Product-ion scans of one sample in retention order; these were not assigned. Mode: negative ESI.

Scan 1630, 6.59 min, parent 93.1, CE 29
(92.8 100) (89.9 1)

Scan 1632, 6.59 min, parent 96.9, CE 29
(96.8 100) (52.8 3)

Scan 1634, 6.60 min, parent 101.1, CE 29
(100.7 100) (81.8 2) (72.9 2) (74.9 1)

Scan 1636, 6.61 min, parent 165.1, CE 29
(101.8 100) (136.9 91) (148.7 57) (120.8 45) (147.0 35) (135.8 28) (74.7 23) (132.9 20) (73.8 20) (102.8 19)

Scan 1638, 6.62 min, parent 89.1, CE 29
(88.8 100) (75.9 1)

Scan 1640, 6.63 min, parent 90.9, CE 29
(90.7 100) (90.1 14)

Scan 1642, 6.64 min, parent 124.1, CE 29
(61.7 100) (123.7 92) (79.6 69) (104.8 26) (103.8 12) (91.7 7) (105.8 6) (96.7 6) (78.4 4) (60.2 2)

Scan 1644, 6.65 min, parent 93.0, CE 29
(92.8 100) (73.9 1) (58.9 1)

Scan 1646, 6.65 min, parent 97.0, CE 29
(96.7 100) (52.8 4)

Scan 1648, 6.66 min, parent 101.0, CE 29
(100.7 100) (81.9 2) (72.8 1) (82.9 1)

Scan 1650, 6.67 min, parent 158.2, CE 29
(158.0 100) (111.9 3) (139.0 3) (113.0 2) (129.0 1) (113.9 1) (114.9 1) (127.9 1) (111.1 1)

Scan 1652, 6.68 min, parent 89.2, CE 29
(88.8 100) (74.9 1)

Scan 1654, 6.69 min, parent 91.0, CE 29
(90.8 100) (88.9 1)

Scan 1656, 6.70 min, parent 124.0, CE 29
(61.6 100) (123.8 68) (79.6 56) (104.9 19) (103.9 10) (96.9 8) (92.8 3) (91.9 3) (105.9 3) (96.2 3)

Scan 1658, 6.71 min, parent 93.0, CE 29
(92.8 100) (90.0 1)

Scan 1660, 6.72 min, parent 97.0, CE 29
(96.8 100) (52.8 3)

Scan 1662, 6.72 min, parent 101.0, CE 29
(100.8 100) (81.9 2) (72.7 1) (73.9 1)

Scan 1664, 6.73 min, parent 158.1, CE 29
(158.0 100) (111.9 3) (139.0 2) (112.9 2) (139.9 1) (128.8 1) (96.9 1) (130.0 1)

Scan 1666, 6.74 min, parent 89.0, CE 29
(88.7 100)

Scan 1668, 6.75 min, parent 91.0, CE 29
(90.6 100)

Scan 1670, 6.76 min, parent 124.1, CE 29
(61.7 100) (123.9 76) (79.7 62) (104.9 21) (79.0 16) (104.0 14) (96.8 10) (61.0 7) (105.9 7) (92.8 7)

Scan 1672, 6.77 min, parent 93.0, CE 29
(92.7 100) (73.9 1)

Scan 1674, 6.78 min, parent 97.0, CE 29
(96.7 100) (52.6 3)

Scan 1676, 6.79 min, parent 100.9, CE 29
(100.8 100) (81.8 3) (83.0 1) (76.0 1)

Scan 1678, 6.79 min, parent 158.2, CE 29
(158.0 100) (112.8 3) (138.9 2) (111.9 2) (111.2 1) (129.0 1) (127.8 1) (142.9 1) (141.0 1) (130.0 1)

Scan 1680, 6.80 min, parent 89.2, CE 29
(87.7 100) (76.1 1)

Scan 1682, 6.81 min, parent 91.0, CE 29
(90.7 100) (89.0 1)

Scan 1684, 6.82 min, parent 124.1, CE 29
(61.8 100) (123.9 79) (79.7 74) (104.8 15) (79.0 11) (92.9 8) (103.7 5) (91.9 4) (105.9 3) (91.2 2)

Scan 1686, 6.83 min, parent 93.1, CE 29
(92.8 100) (89.9 1)

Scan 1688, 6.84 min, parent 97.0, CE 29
(96.8 100) (52.8 3)

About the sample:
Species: Nicotiana tabacum
Run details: method: LC-MS negative ion mode, Thermo LTQ; strain: White Burley; material: leaf
Title: M-CMV infected Nicotiana tabacum
Accession: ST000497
